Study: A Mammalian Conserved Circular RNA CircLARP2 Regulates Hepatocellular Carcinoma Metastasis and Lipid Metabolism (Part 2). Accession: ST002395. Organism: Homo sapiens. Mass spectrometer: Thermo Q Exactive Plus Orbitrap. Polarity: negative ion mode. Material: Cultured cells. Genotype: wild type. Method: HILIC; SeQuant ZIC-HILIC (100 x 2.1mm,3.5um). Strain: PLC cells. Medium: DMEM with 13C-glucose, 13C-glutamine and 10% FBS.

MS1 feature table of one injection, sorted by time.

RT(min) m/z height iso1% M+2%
0.92 287.798 1.7e5 - -
0.94 121.029 3.2e5 - -
0.96 297.827 4.1e5 - -
0.96 225.897 4.9e5 - -
0.97 316.801 2.0e5 - -
0.97 235.944 2.1e5 - -
1.00 189.858 3.3e5 - -
1.00 311.038 1.9e5 - -
1.00 132.068 1.9e5 - -
1.01 299.973 4.6e5 9 34
1.01 164.071 3.7e5 8 -
1.01 176.058 3.2e5 - -
1.01 227.894 2.0e5 - -
1.01 200.093 2.2e5 - -
1.02 122.025 4.0e5 - -
1.03 306.992 1.9e5 - -
1.03 272.023 4.1e5 11 9
1.03 286.091 2.1e5 - -
1.03 271.015 2.0e5 - -
1.03 146.082 1.8e5 - -
1.04 132.868 5.3e5 - -
1.04 187.861 4.7e5 - -
1.04 307.999 2.4e5 - -
1.04 188.933 2.0e5 - -
1.04 162.893 1.9e5 - -
1.11 132.868 4.8e5 - -
1.12 614.101 1.8e5 - -
1.15 622.128 1.9e5 - -
1.15 620.121 1.6e5 - -
1.16 326.830 3.2e5 - -
1.18 476.776 1.6e5 - -
1.18 263.866 2.0e5 - -
1.20 134.047 4.0e5 - -
1.21 178.978 8.0e5 - -
1.21 206.972 3.5e5 - -
1.21 347.104 3.3e5 33 10
1.26 521.774 1.7e5 - -
1.29 308.864 4.5e5 - -
1.31 239.903 4.2e5 - -
1.31 298.835 2.2e5 - -
1.34 244.975 4.5e5 7 -
1.34 234.946 2.1e5 - -
1.35 101.061 2.4e5 - -
1.35 167.032 1.9e5 - -
1.42 349.013 4.0e5 18 -
1.43 181.050 3.7e5 11 -
1.44 224.084 2.4e5 11 -
1.45 229.874 3.7e5 - -
1.46 202.108 2.2e5 - -
1.48 262.858 2.3e5 - -
1.50 145.931 8.8e5 - -
1.50 179.936 2.4e5 - -
1.50 340.836 2.2e5 - -
1.51 132.868 3.5e5 - -
1.52 198.936 8.4e5 4 -
1.52 170.941 2.7e5 - -
1.52 352.854 1.6e5 - -
1.53 256.955 1.7e5 - -
1.53 307.856 1.1e6 - -
1.53 453.786 2.6e5 15 -
1.57 131.035 2.0e5 - -
1.57 336.859 7.1e5 - -
1.62 144.030 2.2e5 - -
1.65 192.061 2.3e5 - -
1.66 132.868 2.8e5 - -
1.71 239.077 2.0e5 - -
1.77 114.951 1.7e5 - -
2.03 240.085 3.7e5 8 -
2.03 272.023 2.7e5 9 12
2.03 111.081 1.8e5 - -
2.13 126.031 2.8e5 - -
2.17 159.066 8.0e5 7 -
2.20 216.124 8.1e5 11 -
2.20 228.124 2.3e5 - -
2.21 165.019 1.8e5 - -
2.22 277.123 2.2e5 - -
2.22 129.056 2.1e5 - -
2.27 277.156 1.9e5 - -
2.27 230.140 4.0e5 12 -
2.28 225.008 3.6e5 - -
2.28 191.058 2.0e5 - -
2.28 203.092 1.9e5 - -
2.29 134.025 7.4e5 7 -
2.30 257.819 8.2e5 - -
2.30 346.955 6.7e5 11 90
2.30 350.949 1.9e5 - -
2.30 125.097 1.0e6 12 -
2.30 244.072 6.6e5 9 34
2.30 208.095 4.8e5 10 -
2.30 322.088 4.6e5 12 -
2.30 286.038 4.0e5 - -
2.30 331.036 3.5e5 - -
2.30 288.039 2.3e5 - -
2.30 276.009 2.2e5 - -
2.30 311.986 2.1e5 - -
2.30 312.060 2.1e5 - -
2.30 356.984 2.0e5 - -
2.30 377.041 1.8e5 - -
2.30 390.076 1.8e5 - -
2.30 142.124 1.7e5 - -
2.31 247.119 3.4e5 - -
2.31 265.851 1.9e5 - -
2.32 219.845 8.8e5 - -
2.32 255.822 8.4e5 - -
2.32 221.842 5.5e5 - -
2.32 259.816 2.9e5 - -
2.35 242.140 8.1e5 13 -
2.35 131.071 2.8e5 - -
2.35 353.933 2.2e5 - -
2.36 186.077 9.2e5 16 26
2.36 259.081 6.5e5 - -
2.36 189.087 5.7e5 - -
2.36 190.090 4.1e5 - -
2.36 254.065 2.3e5 16 27
2.36 351.935 2.1e5 - -
2.36 249.978 4.4e5 - -
2.36 174.104 3.3e5 - -
2.36 320.075 2.7e5 16 -
2.36 119.050 2.5e5 - -
2.36 172.098 2.2e5 - -
2.36 163.040 1.9e5 - -
2.37 599.321 2.3e5 - -
2.37 245.103 2.0e5 - -
2.38 195.064 6.6e5 9 -
2.38 263.051 2.0e5 - -
2.38 111.081 1.7e5 - -
2.39 247.100 3.5e5 11 -
2.39 288.620 2.9e5 - -
2.39 245.093 2.1e5 19 -
2.40 198.113 5.0e5 12 -
2.41 131.071 2.4e5 - -
2.42 522.284 1.9e5 - -
2.43 221.947 4.1e5 - -
2.44 217.108 2.5e5 - -
2.44 182.988 4.3e5 - -
2.44 365.027 3.5e5 16 -
2.45 225.008 3.1e5 - -
2.45 279.614 6.5e5 36 -
2.45 144.045 6.3e5 - -
2.45 268.117 2.7e5 - -
2.45 312.114 2.4e5 24 -
2.46 181.054 1.0e6 8 6
2.47 174.023 2.2e5 - -
2.48 193.050 2.5e5 13 -
2.49 307.112 3.9e5 17 -
2.49 127.076 1.0e6 8 -
2.49 261.036 2.7e5 - -
2.49 241.073 3.3e5 13 -
2.49 383.136 2.0e5 16 -
2.51 343.140 1.9e5 22 -
2.52 142.051 4.0e5 7 -
2.52 175.097 1.9e5 - -
2.52 256.080 1.9e5 - -
2.52 227.093 3.1e5 15 -
2.54 212.129 6.7e5 12 -
2.55 277.067 6.2e5 12 -
2.55 125.097 5.4e5 - -
2.55 267.038 3.2e5 13 31
2.55 345.054 2.8e5 10 -
2.56 243.124 2.1e5 - -
2.57 168.103 2.2e5 - -
2.58 225.113 3.1e5 - -
2.59 238.077 2.2e5 - -
2.59 189.113 1.8e5 - -
2.59 171.103 2.9e5 - -
2.61 223.028 4.5e5 - -
2.62 119.947 1.8e5 - -
2.63 137.024 1.8e5 - -
2.64 183.005 2.6e5 - -
2.64 169.087 1.7e5 - -
2.65 584.234 1.8e5 - -
2.66 296.890 2.0e5 - -
2.67 229.062 5.6e5 15 -
2.68 287.140 1.0e6 16 -
2.68 145.087 9.9e5 8 -
2.68 433.105 7.1e5 22 -
2.68 562.252 2.9e5 - -
2.68 501.093 2.5e5 - -
2.68 423.076 2.3e5 - -
2.70 302.985 3.0e5 - -
2.71 201.113 1.1e6 10 -
2.71 223.028 5.4e5 - -
2.71 223.095 2.0e5 - -
2.72 156.066 6.1e5 10 -
2.72 514.284 1.7e5 27 -
2.73 190.051 8.0e5 11 -
2.73 270.096 2.4e5 - -
2.73 304.080 2.5e5 - -
2.73 369.239 2.1e5 25 -
2.73 269.139 1.9e5 - -
2.77 159.103 1.6e5 - -
2.80 886.553 2.2e5 - -
2.80 236.096 2.0e5 - -
2.80 364.226 1.6e5 - -
2.80 374.255 6.5e5 23 -
2.82 152.035 2.5e5 - -
2.84 173.118 2.2e5 - -
2.85 362.875 2.3e5 - -
2.87 649.174 4.9e5 45 61
2.88 885.551 3.5e5 - -
